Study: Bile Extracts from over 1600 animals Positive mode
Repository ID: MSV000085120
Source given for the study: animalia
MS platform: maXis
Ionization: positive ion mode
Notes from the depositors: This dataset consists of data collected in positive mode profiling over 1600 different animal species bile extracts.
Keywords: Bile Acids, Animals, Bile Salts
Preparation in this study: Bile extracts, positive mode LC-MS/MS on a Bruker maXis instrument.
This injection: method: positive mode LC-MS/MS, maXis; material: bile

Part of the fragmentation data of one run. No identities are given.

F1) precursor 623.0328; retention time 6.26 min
Abundant, above 50% of base peak: 184.0735 540.0073 623.0356. Less abundant, 10-50%: 393.9712 415.9647 455.9879 475.9920 477.9895 558.0198. Low abundance, below 10%: 289.9394 290.9264 331.9563 351.9653 373.9547 395.9690 413.9764 457.9865 541.0146.

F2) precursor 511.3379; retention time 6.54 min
Abundant, above 50% of base peak: 184.0741 511.3397. Less abundant, 10-50%: 104.1057 493.2722 493.3222 494.3319 508.3369. Low abundance, below 10%: 104.0859 105.1105 125.0030 135.1186 319.2028 467.2488 467.3446 494.2760 495.3186 495.3518 509.3108.

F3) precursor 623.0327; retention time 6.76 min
Abundant, above 50% of base peak: 540.0054 623.0349. Less abundant, 10-50%: 184.0751 393.9764 413.9811 415.9713 455.9917 475.9969 477.9858 541.0069 558.0157. Low abundance, below 10%: 289.9485 329.9581 331.9578 351.9584 353.9511 395.9681 457.9737.

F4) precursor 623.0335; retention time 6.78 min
Abundant, above 50% of base peak: 540.0051 623.0309. Less abundant, 10-50%: 184.0740 331.9482 351.9572 393.9682 413.9822 415.9746 455.9889 476.0018 477.9862 541.0086 558.0164. Low abundance, below 10%: 125.9914 289.9391 329.9517 373.9685 391.9726.

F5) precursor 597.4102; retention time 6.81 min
Abundant, above 50% of base peak: 597.4083. Less abundant, 10-50%: 184.0705 579.4039 595.3841. Low abundance, below 10%: 155.0352 173.1324 201.1588 237.1423 309.2352 341.3046 347.2256 421.2351 521.3087 536.2245 580.3926 581.4249 594.3734 595.2853.

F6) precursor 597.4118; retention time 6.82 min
Abundant, above 50% of base peak: 597.4126. Less abundant, 10-50%: 184.0751 579.3950 595.3597 595.3967. Low abundance, below 10%: 119.0843 153.0870 184.0532 213.1263 309.2356 317.1677 341.3121 483.2922 506.3663 577.3218 579.2938 580.4127 581.3978.

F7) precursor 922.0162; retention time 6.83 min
Abundant, above 50% of base peak: 184.0730 922.0102. Less abundant, 10-50%: 919.5895. Low abundance, below 10%: 113.0871 146.9868 151.1235 157.1010 165.0770 211.1349 241.1884 384.1692 425.2584 464.2670 605.5662 627.5171 906.5819 918.5227 919.5001.

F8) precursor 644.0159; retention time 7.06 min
Abundant, above 50% of base peak: 184.0729. Less abundant, 10-50%: 331.2247 335.2607. Low abundance, below 10%: 125.0070 147.1056 185.0795 264.2725 332.2322 333.2334 336.2473 391.2130 587.2849 626.4222 640.4280 641.4435 642.3619 642.4173 644.0174.

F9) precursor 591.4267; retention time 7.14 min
Abundant, above 50% of base peak: 184.0712 411.3635 589.4217. Less abundant, 10-50%: 412.3604 589.3527. Low abundance, below 10%: 161.0961 175.1075 181.1199 222.1434 311.1592 331.2254 335.2672 336.2955 337.1985 391.2768 395.3614 413.3697 419.2643.

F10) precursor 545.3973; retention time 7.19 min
Abundant, above 50% of base peak: 545.3960. Less abundant, 10-50%: 184.0726. Low abundance, below 10%: 104.1105 119.0651 135.0473 163.1067 187.1225 237.1757 262.2477 335.1723 340.2797 352.1727 485.2686 511.3459 542.3362 543.2848 543.3607 543.4087.

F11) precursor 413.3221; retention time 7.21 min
Abundant, above 50% of base peak: 413.3227. Less abundant, 10-50%: 339.2222. Low abundance, below 10%: 183.0985 184.0695 203.1809 216.9847 299.1997 311.3019 313.1696 337.1943 339.1808 341.2251 343.2277 357.2359 359.1943 362.2326 411.2907.

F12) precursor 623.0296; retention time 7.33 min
Abundant, above 50% of base peak: 540.0045 623.0341. Less abundant, 10-50%: 331.9554 393.9681 413.9795 415.9776 455.9880 475.9950 477.9896 540.9999 558.0131. Low abundance, below 10%: 184.0754 245.9364 333.9395 351.9559 457.9881 478.9886 621.4174.

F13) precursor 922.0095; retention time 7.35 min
Abundant, above 50% of base peak: 184.0735 922.0192. Less abundant, 10-50%: 525.3911 918.5417 919.5128 919.5811. Low abundance, below 10%: 317.2122 325.2163 437.1522 614.3723 627.5104 751.4601 752.5502 782.5829 784.5636 902.6219 917.5875 920.4954.

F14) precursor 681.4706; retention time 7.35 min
Abundant, above 50% of base peak: 184.0760 681.4633. Less abundant, 10-50%: 679.4473. Low abundance, below 10%: 134.9910 147.1107 159.1105 161.1315 189.1022 335.2447 339.2633 365.2803 466.3103 639.4307 663.4443 678.3787 678.4736 679.2624 679.3248.

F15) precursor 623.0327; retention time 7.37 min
Abundant, above 50% of base peak: 540.0059 623.0336. Less abundant, 10-50%: 331.9578 393.9704 415.9737 455.9932 475.9922 477.9844 541.0106 558.0182. Low abundance, below 10%: 184.0742 289.9457 333.9476 353.9601 413.9738 478.9860 539.8792 621.4261.

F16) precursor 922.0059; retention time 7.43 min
Abundant, above 50% of base peak: 184.0751 922.0190. Less abundant, 10-50%: 919.5483 919.5983 919.6504. Low abundance, below 10%: 149.1039 211.0995 355.2176 421.2253 483.2171 507.4034 545.2910 723.5054 751.5530 785.5260 854.5789 918.5602 919.4967.

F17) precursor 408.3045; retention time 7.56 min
Abundant, above 50% of base peak: 184.0750 250.1800. Less abundant, 10-50%: 150.0892 164.0994 193.1439 251.1776 262.2533 264.2724 266.1751. Low abundance, below 10%: 98.9841 124.9937 128.0968 136.0476 163.0134 184.0270 185.0776 248.1563 265.2834.

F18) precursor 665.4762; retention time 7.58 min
Abundant, above 50% of base peak: 665.4704. Less abundant, 10-50%: 184.0757 647.4661 648.4705 663.4473. Low abundance, below 10%: 105.0713 141.0697 147.1160 185.0783 258.1512 269.1101 327.1862 370.1950 384.3419 647.3604 662.4017 663.3182 663.3455.

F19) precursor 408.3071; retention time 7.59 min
Abundant, above 50% of base peak: 184.0748. Less abundant, 10-50%: 125.0002 206.1529 250.1725 262.2527 263.2578 264.2697 266.1700. Low abundance, below 10%: 98.9871 178.1245 185.0738 190.1142 191.0006 192.1212 251.1692 262.1963 267.1533 283.2586.

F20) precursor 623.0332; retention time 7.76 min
Abundant, above 50% of base peak: 540.0067 623.0336. Less abundant, 10-50%: 184.0731 331.9537 351.9644 393.9713 395.9683 413.9798 415.9623 455.9827 475.9901 477.9861 541.0047 558.0199 621.4117. Low abundance, below 10%: 289.9430 353.9594 621.4521.

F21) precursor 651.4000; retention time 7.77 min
Abundant, above 50% of base peak: 184.0712 615.4233 651.3970. Less abundant, 10-50%: 615.3268 616.4267 649.4169 649.4881. Low abundance, below 10%: 126.0189 155.1136 159.1179 203.0540 330.2326 351.2191 613.4044 616.3347 617.4186 648.4470 649.3615.

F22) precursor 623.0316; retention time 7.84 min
Abundant, above 50% of base peak: 540.0057 623.0302. Less abundant, 10-50%: 289.9420 331.9576 393.9672 413.9709 415.9666 455.9806 475.9953 477.9904 558.0134. Low abundance, below 10%: 184.0739 351.9563 353.9531 395.9735 541.0098 621.4131 621.4529.

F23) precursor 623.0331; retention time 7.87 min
Abundant, above 50% of base peak: 540.0074 623.0344. Less abundant, 10-50%: 184.0759 331.9505 393.9726 413.9579 413.9801 415.9747 455.9882 457.9841 475.9885 477.9884 541.0168 558.0163 621.3934. Low abundance, below 10%: 289.9316 309.9506 351.9417.

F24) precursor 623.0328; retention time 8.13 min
Abundant, above 50% of base peak: 540.0024 623.0278. Less abundant, 10-50%: 184.0706 289.9398 331.9537 351.9652 393.9676 413.9659 415.9668 455.9927 475.9964 477.9890 541.0121 558.0192 621.4510. Low abundance, below 10%: 287.9437 311.9433 520.0053.

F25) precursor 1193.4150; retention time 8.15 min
Abundant, above 50% of base peak: 810.6014 811.5986. Less abundant, 10-50%: 184.0730 782.5773 784.5752 786.6043 788.6235 789.6318 808.5815 809.5919 810.4769 811.4967. Low abundance, below 10%: 185.0806 751.4951 751.5300 752.5306 785.5850 812.5830.

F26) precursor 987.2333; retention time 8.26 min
Abundant, above 50% of base peak: 985.2393 987.2302. Less abundant, 10-50%: 184.0676 782.5493 985.5986 985.6665. Low abundance, below 10%: 146.9831 184.0282 299.0614 611.4287 725.5041 782.5056 784.5695 809.5623 810.6010 942.5521 983.6757 984.6039.

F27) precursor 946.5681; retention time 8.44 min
Abundant, above 50% of base peak: 146.9804 810.5878 811.6044. Less abundant, 10-50%: 184.0710 605.5368 625.5239 627.4686 627.5368 628.5212 749.4993 751.5297 752.5148 808.4882 808.5975 809.5927 812.6051 943.6223 944.6196.

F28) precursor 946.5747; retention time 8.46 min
Abundant, above 50% of base peak: 146.9817 810.6038 811.5979. Less abundant, 10-50%: 184.0543 184.0727 605.5372 625.5157 627.5311 628.5345 749.5035 750.5101 751.5225 752.5117 808.5785 809.5859 810.4501 812.5894. Low abundance, below 10%: 809.4185.

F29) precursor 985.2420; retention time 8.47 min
Abundant, above 50% of base peak: 985.2359. Less abundant, 10-50%: 239.0949 299.0622 983.6387. Low abundance, below 10%: 184.0726 241.0898 300.0508 355.0716 356.0664 359.0265 360.0287 782.5561 808.5728 810.4866 810.5906 811.6104 981.6810 982.7084.

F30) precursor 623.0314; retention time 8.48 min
Abundant, above 50% of base peak: 540.0013 623.0397. Less abundant, 10-50%: 331.9568 351.9648 393.9690 413.9659 415.9733 455.9927 475.9910 477.9648 478.0033 558.0222. Low abundance, below 10%: 289.9350 292.9288 333.9514 353.9553 391.9736 621.4548.

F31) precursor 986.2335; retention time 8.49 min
Abundant, above 50% of base peak: 986.2339. Less abundant, 10-50%: 146.9835 184.0749 239.0947 300.0686 751.5238 782.5683 784.5843. Low abundance, below 10%: 299.0523 431.0756 808.5788 810.5927 811.5751 981.6694 983.6341 983.7134 984.6093 984.6845.

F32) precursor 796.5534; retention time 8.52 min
Abundant, above 50% of base peak: 184.0732. Less abundant, 10-50%: 146.9805 737.4656 796.5623. Low abundance, below 10%: 185.0790 613.4756 614.4904 615.4939 627.5275 738.4778 739.4918 749.5131 751.5237 782.5583 786.6100 788.6157 789.6330 794.5450.

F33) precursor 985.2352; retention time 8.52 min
Abundant, above 50% of base peak: 985.2369. Less abundant, 10-50%: 146.9819 167.0541 184.0696 299.0588 355.0652 810.6046 983.6924. Low abundance, below 10%: 168.0446 239.0916 240.0963 359.0175 360.0340 415.0316 429.0845 751.5426 808.5975 811.6154.

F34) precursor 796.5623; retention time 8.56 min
Abundant, above 50% of base peak: 184.0739. Less abundant, 10-50%: 146.9827 613.4846. Low abundance, below 10%: 185.0765 605.5425 614.4842 615.4978 616.5022 625.5205 627.5084 627.5373 737.4746 738.4789 739.4824 749.5081 751.5299 788.6140 796.5652.

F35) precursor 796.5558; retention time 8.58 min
Abundant, above 50% of base peak: 184.0735. Less abundant, 10-50%: 146.9812 613.4802. Low abundance, below 10%: 185.0755 605.5532 614.4839 615.4962 625.5201 627.5338 628.5378 737.4778 738.4821 739.4968 751.5267 796.5590.

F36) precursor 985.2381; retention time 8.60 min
Abundant, above 50% of base peak: 985.2319. Low abundance, below 10%: 225.0386 239.0897 299.0572 301.0672 355.0771 356.0598 429.0758 429.1026 430.0825 431.0906 505.1041 782.5725 784.5588 810.6159 811.6000 983.5941 983.6760.

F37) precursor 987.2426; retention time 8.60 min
Abundant, above 50% of base peak: 985.2357 987.2361. Less abundant, 10-50%: 985.6412 985.6915. Low abundance, below 10%: 184.0737 239.0986 299.0602 627.5562 782.5756 784.5627 784.5942 808.5851 809.5391 810.5970 811.6063 983.6646 984.6991 985.5861.

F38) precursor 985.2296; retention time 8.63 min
Abundant, above 50% of base peak: 985.2396. Less abundant, 10-50%: 146.9803 299.0558 810.5847. Low abundance, below 10%: 167.0549 184.0694 225.0445 239.0911 241.0976 301.0561 355.0543 359.0294 360.0167 430.0964 431.0821 782.5603 983.6070 983.6663.

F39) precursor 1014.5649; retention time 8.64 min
Abundant, above 50% of base peak: 810.6003 811.6022. Less abundant, 10-50%: 146.9827 627.5326 749.4894 751.5270 752.5338 808.5892 809.5851 811.5408 1012.6876. Low abundance, below 10%: 184.0731 628.5386 749.5267 810.4252 812.5990 1010.7104 1011.6916.

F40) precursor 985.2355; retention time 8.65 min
Abundant, above 50% of base peak: 985.2372. Less abundant, 10-50%: 239.0933 299.0659 983.6871. Low abundance, below 10%: 146.9829 184.0744 225.0392 300.0584 301.0541 355.0650 356.0655 359.0158 429.0877 751.5237 782.5580 784.5890 810.6087 982.6925.

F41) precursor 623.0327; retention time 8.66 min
Abundant, above 50% of base peak: 540.0084 623.0292. Less abundant, 10-50%: 351.9538 393.9729 413.9786 415.9759 455.9777 475.9741 475.9977 477.9821 541.0008 558.0120 621.4313. Low abundance, below 10%: 331.9440 353.9472 353.9692 455.8908 619.4421.

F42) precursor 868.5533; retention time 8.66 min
Abundant, above 50% of base peak: 146.9808 810.5983. Less abundant, 10-50%: 605.5446 625.4957 627.5005 627.5316 749.5106 750.5249 751.5341 752.5198 808.5728 809.5494 809.5952 811.5290 811.6035 812.6162 865.5623 865.6053.

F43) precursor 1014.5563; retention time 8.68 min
Abundant, above 50% of base peak: 808.5829 810.5947 811.6065. Less abundant, 10-50%: 146.9821 625.5208 627.5248 628.5370 750.5163 751.5209 752.5346 809.5326 809.5840 812.5966 1012.7216. Low abundance, below 10%: 184.0718 749.5041 1011.6901 1012.6195.

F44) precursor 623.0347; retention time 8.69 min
Abundant, above 50% of base peak: 540.0071 623.0296. Less abundant, 10-50%: 331.9540 393.9605 413.9779 414.9521 415.9758 455.9917 475.9918 477.9897 541.0087 558.0164 621.4188 621.4513. Low abundance, below 10%: 457.9637 542.0015 619.4341 621.4921.

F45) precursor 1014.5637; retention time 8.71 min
Abundant, above 50% of base peak: 810.5980 811.6004. Less abundant, 10-50%: 146.9834 627.5344 749.4893 751.5327 808.5849 809.6008 810.4022 812.5462 812.6111. Low abundance, below 10%: 421.2333 625.5295 752.5323 808.5145 811.4818 1011.7272 1012.6943.

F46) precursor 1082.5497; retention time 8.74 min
Abundant, above 50% of base peak: 810.6039 811.5974. Less abundant, 10-50%: 146.9876 627.5267 749.4770 751.5203 752.5153 808.5010 808.5925 809.5948 812.6057 879.5583 1079.6920. Low abundance, below 10%: 628.5389 752.3560 810.4111 1080.6934 1080.7716.

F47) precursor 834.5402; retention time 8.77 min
Abundant, above 50% of base peak: 184.0735. Less abundant, 10-50%: 146.9818 615.4960 616.4637 616.5051 651.5396 652.5543 652.5995 653.5725 654.6136 655.6200 739.4951 775.4611 776.5235 776.5921 777.5906 831.5905 832.5616.

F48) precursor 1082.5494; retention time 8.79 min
Abundant, above 50% of base peak: 810.6045. Less abundant, 10-50%: 146.9735 627.5020 751.5217 808.5778 809.5537 809.5975 811.6000 812.6106. Low abundance, below 10%: 336.9222 625.4924 668.2757 749.5168 752.5240 753.4770 810.4273 812.5648 878.5833.

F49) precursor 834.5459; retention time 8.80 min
Abundant, above 50% of base peak: 146.9845 184.0728. Less abundant, 10-50%: 544.2612 615.4968 616.4861 649.5109 651.4860 652.5492 652.5980 653.5821 654.6071 775.4597 776.5370 777.5519 778.6008 831.5923 832.6027 832.6576.

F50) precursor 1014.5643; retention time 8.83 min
Abundant, above 50% of base peak: 810.5941. Less abundant, 10-50%: 146.9814 226.9510 625.5228 627.5262 628.5305 749.5056 751.5146 752.5446 808.5848 809.5918 811.6086 1011.6207 1012.6684. Low abundance, below 10%: 200.9501 749.4244 812.6288 1011.7347.

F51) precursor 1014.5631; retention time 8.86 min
Abundant, above 50% of base peak: 810.6030 811.5975. Less abundant, 10-50%: 146.9829 226.9556 627.5366 749.4875 751.5218 752.5242 808.5809 809.5917 812.6057 813.6041 1012.6904. Low abundance, below 10%: 421.2392 628.5341 751.4608 1011.6828 1012.6171.

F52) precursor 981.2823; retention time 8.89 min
Abundant, above 50% of base peak: 239.0981 299.0595 355.0699 359.0239. Less abundant, 10-50%: 146.9828 167.0578 225.0453 240.0948 295.0938 300.0650 356.0756 360.0244 415.0297 416.0281 429.0894 430.0866 810.6055 811.5990.

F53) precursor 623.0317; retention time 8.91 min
Abundant, above 50% of base peak: 540.0089 623.0287. Less abundant, 10-50%: 204.9763 216.9217 290.9342 311.9510 331.9607 393.9641 395.9594 413.9687 415.9742 455.9878 475.9924 477.9930 540.9935 558.0251 621.3755 621.4335.

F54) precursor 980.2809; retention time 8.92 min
Abundant, above 50% of base peak: 239.0935 299.0625 355.0650 359.0295. Less abundant, 10-50%: 146.9809 167.0568 221.0827 225.0381 300.0575 356.0720 415.0334 429.0667 429.0927 430.0938 503.1056 751.5375 810.6010 811.5962.

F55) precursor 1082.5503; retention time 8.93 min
Abundant, above 50% of base peak: 810.5897. Less abundant, 10-50%: 146.9853 627.5326 751.5411 808.5736 809.6084 811.6130 812.6221. Low abundance, below 10%: 119.0979 184.0538 628.5309 750.5396 784.5759 809.5389 810.4666 811.5041 1079.7385 1080.6251.

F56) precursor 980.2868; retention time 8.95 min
Abundant, above 50% of base peak: 225.0450 239.0936 299.0559 355.0659 359.0271 429.0904. Less abundant, 10-50%: 146.9811 167.0559 240.0951 300.0640 301.0566 356.0626 360.0241 415.0311 430.0841 503.1086 751.5208 810.6071.

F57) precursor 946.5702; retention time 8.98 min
Abundant, above 50% of base peak: 146.9810 810.5989. Less abundant, 10-50%: 226.9541 605.5468 625.5166 627.5239 628.5307 749.5231 751.5319 752.5323 808.5163 808.5833 809.5975 811.6028 812.6082 943.6833. Low abundance, below 10%: 184.0741 606.5436.

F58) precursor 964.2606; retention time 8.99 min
Abundant, above 50% of base peak: 239.0960 299.0636. Less abundant, 10-50%: 167.0544 225.0418 226.9480 240.0872 281.0485 300.0573 355.0668 356.0774 357.0713 359.0273 360.0276 415.0363 429.0850 961.6762. Low abundance, below 10%: 146.9834 421.2066.

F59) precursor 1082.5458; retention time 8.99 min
Abundant, above 50% of base peak: 810.5955 811.6039. Less abundant, 10-50%: 146.9815 226.9553 627.5389 749.5321 751.4871 751.5336 808.5366 808.5965 809.5813 810.5099 1079.7731. Low abundance, below 10%: 270.9778 812.4758 812.6192 1080.6675 1080.7225.

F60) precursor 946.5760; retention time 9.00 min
Abundant, above 50% of base peak: 146.9823 810.6010. Less abundant, 10-50%: 184.0757 226.9498 605.5367 606.5522 627.5240 628.5339 751.5248 752.4998 752.5345 808.5724 809.5809 810.4933 811.6021 943.6548 943.6952 944.6525.
